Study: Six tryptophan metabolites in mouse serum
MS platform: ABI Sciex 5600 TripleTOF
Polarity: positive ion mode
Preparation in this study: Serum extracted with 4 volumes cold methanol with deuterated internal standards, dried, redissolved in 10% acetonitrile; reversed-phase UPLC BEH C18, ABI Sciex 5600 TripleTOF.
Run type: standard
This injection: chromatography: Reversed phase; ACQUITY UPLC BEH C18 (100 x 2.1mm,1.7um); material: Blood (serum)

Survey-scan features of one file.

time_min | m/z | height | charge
6.30 | 273.169 | 2.8e2 | -
6.30 | 193.083 | 2.0e2 | -
6.30 | 315.145 | 8.9e1 | -
6.30 | 371.317 | 7.7e1 | -
6.30 | 186.982 | 6.4e1 | -
6.30 | 249.111 | 5.6e1 | -
6.34 | 195.915 | 1.6e2 | -
6.34 | 533.332 | 1.3e2 | -
6.34 | 341.096 | 1.2e2 | -
6.34 | 309.128 | 1.0e2 | -
6.34 | 272.154 | 1.0e2 | -
6.34 | 245.098 | 8.1e1 | -
6.34 | 167.918 | 7.4e1 | -
6.34 | 201.073 | 6.8e1 | -
6.34 | 141.004 | 5.9e1 | -
6.34 | 214.916 | 4.5e1 | -
6.38 | 317.121 | 2.7e2 | -
6.38 | 99.979 | 1.9e2 | -
6.38 | 305.161 | 1.8e2 | -
6.38 | 230.892 | 1.5e2 | -
6.38 | 109.944 | 1.5e2 | -
6.38 | 67.522 | 1.3e2 | -
6.38 | 219.898 | 9.9e1 | -
6.38 | 94.966 | 8.9e1 | -
6.38 | 134.081 | 8.4e1 | -
6.38 | 144.982 | 8.0e1 | -
6.38 | 272.877 | 8.0e1 | -
6.38 | 161.012 | 7.7e1 | -
6.38 | 160.961 | 7.7e1 | -
6.38 | 70.012 | 7.6e1 | -
6.38 | 54.497 | 7.2e1 | -
6.38 | 127.075 | 6.8e1 | -
6.38 | 111.080 | 6.4e1 | -
6.42 | 215.087 | 7.8e1 | -
6.42 | 205.085 | 7.8e1 | -
6.42 | 191.935 | 4.4e1 | -
6.46 | 303.882 | 1.1e2 | -
6.46 | 178.122 | 4.1e1 | -
6.50 | 432.266 | 6.5e1 | -
6.50 | 237.864 | 6.1e1 | -
6.50 | 279.156 | 6.0e1 | -
6.54 | 228.063 | 1.1e3 | -
6.54 | 235.168 | 1.3e2 | -
6.54 | 517.293 | 1.2e2 | -
6.54 | 390.254 | 1.1e2 | -
6.54 | 371.204 | 9.2e1 | -
6.54 | 214.114 | 8.1e1 | -
6.54 | 157.967 | 6.7e1 | -
6.54 | 115.939 | 5.3e1 | -
6.57 | 525.288 | 1.0e3 | -
6.57 | 413.268 | 6.3e2 | -
6.57 | 160.075 | 5.9e2 | -
6.57 | 188.070 | 5.6e2 | -
6.57 | 392.287 | 4.6e2 | -
6.57 | 313.144 | 3.5e2 | -
6.57 | 225.111 | 2.5e2 | -
6.57 | 467.321 | 2.1e2 | -
6.57 | 417.244 | 2.0e2 | -
6.57 | 445.243 | 1.7e2 | -
6.57 | 182.984 | 1.7e2 | -
6.57 | 395.265 | 1.7e2 | -
6.57 | 251.126 | 1.6e2 | -
6.57 | 191.106 | 1.3e2 | -
6.57 | 257.246 | 1.3e2 | -
6.57 | 89.507 | 1.3e2 | -
6.57 | 209.078 | 1.3e2 | -
6.57 | 98.984 | 1.2e2 | -
6.57 | 115.075 | 1.0e2 | -
6.57 | 112.005 | 8.8e1 | -
6.57 | 177.089 | 7.4e1 | -
6.57 | 109.101 | 6.5e1 | -
6.57 | 111.968 | 5.9e1 | -
6.57 | 327.079 | 4.1e1 | -
6.61 | 344.175 | 7.2e1 | -
6.61 | 262.858 | 6.8e1 | -
6.65 | 269.098 | 6.6e1 | -
6.65 | 233.078 | 5.1e1 | -
6.69 | 185.115 | 1.9e2 | -
6.69 | 401.216 | 1.6e2 | -
6.69 | 207.100 | 1.3e2 | -
6.69 | 287.147 | 1.1e2 | -
6.69 | 311.145 | 8.1e1 | -
6.69 | 341.159 | 7.1e1 | -
6.69 | 265.106 | 6.0e1 | -
6.73 | 239.089 | 6.3e2 | -
6.73 | 182.190 | 5.7e2 | -
6.73 | 371.100 | 5.2e2 | -
6.73 | 267.124 | 4.5e2 | -
6.73 | 209.936 | 2.5e2 | -
6.73 | 483.354 | 1.7e2 | -
6.73 | 415.235 | 1.6e2 | -
6.73 | 221.152 | 1.2e2 | -
6.73 | 174.955 | 1.0e2 | -
6.73 | 125.964 | 1.0e2 | -
6.73 | 279.160 | 9.2e1 | -
6.73 | 91.053 | 6.7e1 | -
6.77 | 113.963 | 7.1e2 | -
6.77 | 173.080 | 3.4e2 | -
6.77 | 313.907 | 3.0e2 | -
6.77 | 305.154 | 2.6e2 | -
6.77 | 547.342 | 1.9e2 | -
6.77 | 181.083 | 1.8e2 | -
6.77 | 426.304 | 1.8e2 | -
6.77 | 261.131 | 1.8e2 | -
6.77 | 253.911 | 1.5e2 | -
6.77 | 237.867 | 1.5e2 | -
6.77 | 179.106 | 1.4e2 | -
6.77 | 80.049 | 1.2e2 | -
6.77 | 351.098 | 1.0e2 | -
6.77 | 117.958 | 8.9e1 | -
6.77 | 235.097 | 8.4e1 | -
6.77 | 212.055 | 8.0e1 | -
6.81 | 432.272 | 8.5e1 | -
6.81 | 204.098 | 7.5e1 | -
6.85 | 181.925 | 6.9e1 | -
6.85 | 193.120 | 5.0e1 | -
6.89 | 387.198 | 1.2e2 | -
6.89 | 151.111 | 1.1e2 | -
6.89 | 296.862 | 1.1e2 | -
6.89 | 225.913 | 1.0e2 | -
6.89 | 253.105 | 9.4e1 | -
6.89 | 316.182 | 7.8e1 | -
6.89 | 139.111 | 6.5e1 | -
6.89 | 89.508 | 5.8e1 | -
6.93 | 56.012 | 2.7e2 | -
6.93 | 431.262 | 2.5e2 | -
6.93 | 239.125 | 2.4e2 | -
6.93 | 301.074 | 2.2e2 | -
6.93 | 357.190 | 1.9e2 | -
6.93 | 139.076 | 1.7e2 | -
6.93 | 384.308 | 1.6e2 | -
6.93 | 140.962 | 1.4e2 | -
6.93 | 120.968 | 1.1e2 | -
6.93 | 135.926 | 1.0e2 | -
6.93 | 327.143 | 9.7e1 | -
6.93 | 101.059 | 8.1e1 | -
6.97 | 459.258 | 3.0e2 | -
6.97 | 437.239 | 2.1e2 | -
6.97 | 429.249 | 2.1e2 | -
6.97 | 467.322 | 1.9e2 | -
6.97 | 373.099 | 1.9e2 | -
6.97 | 256.081 | 1.5e2 | -
6.97 | 123.966 | 1.5e2 | -
6.97 | 297.132 | 1.3e2 | -
6.97 | 371.319 | 1.2e2 | -
6.97 | 278.894 | 1.2e2 | -
6.97 | 153.091 | 1.1e2 | -
6.97 | 247.893 | 9.1e1 | -
6.97 | 241.073 | 8.0e1 | -
6.97 | 171.064 | 7.0e1 | -
7.01 | 199.131 | 1.0e2 | -
7.05 | 241.105 | 4.8e2 | -
7.05 | 275.161 | 8.4e1 | -
7.05 | 167.918 | 6.3e1 | -
7.05 | 210.935 | 6.0e1 | -
7.09 | 109.101 | 1.4e3 | -
7.09 | 351.099 | 7.9e1 | -
7.09 | 186.983 | 6.0e1 | -
7.13 | 167.105 | 3.6e2 | -
7.13 | 453.306 | 1.4e2 | -
7.13 | 230.889 | 1.3e2 | -
7.13 | 272.880 | 1.2e2 | -
7.13 | 410.283 | 1.2e2 | -
7.13 | 475.290 | 1.0e2 | -
7.13 | 257.099 | 1.0e2 | -
7.13 | 301.141 | 9.8e1 | -
7.13 | 197.117 | 9.6e1 | -
7.13 | 277.140 | 8.9e1 | -
7.13 | 237.148 | 6.2e1 | -
7.13 | 191.934 | 5.3e1 | -
7.17 | 243.120 | 4.0e2 | -
7.17 | 142.963 | 3.6e2 | -
7.17 | 251.185 | 2.2e2 | -
7.17 | 294.863 | 2.0e2 | -
7.17 | 369.195 | 2.0e2 | -
7.17 | 129.053 | 2.0e2 | -
7.17 | 161.012 | 1.9e2 | -
7.17 | 183.100 | 1.7e2 | -
7.17 | 353.158 | 1.7e2 | -
7.17 | 279.159 | 1.5e2 | -
7.17 | 158.153 | 1.5e2 | -
7.17 | 279.094 | 1.4e2 | -
7.17 | 309.133 | 1.3e2 | -
7.17 | 505.334 | 1.1e2 | -
7.17 | 139.987 | 1.1e2 | -
7.17 | 303.140 | 1.1e2 | -
7.17 | 307.151 | 8.9e1 | -
7.17 | 78.999 | 7.9e1 | -
7.21 | 279.123 | 1.1e2 | -
7.21 | 332.211 | 8.1e1 | -
7.21 | 363.075 | 7.5e1 | -
7.21 | 533.330 | 5.9e1 | -
7.21 | 483.352 | 5.4e1 | -
7.25 | 273.168 | 9.2e2 | 1
7.29 | 272.157 | 9.3e1 | -
7.29 | 339.177 | 5.0e1 | -
7.33 | 133.083 | 1.1e3 | -
7.33 | 261.128 | 1.7e2 | -
7.33 | 536.161 | 1.5e2 | -
7.33 | 295.152 | 1.4e2 | -
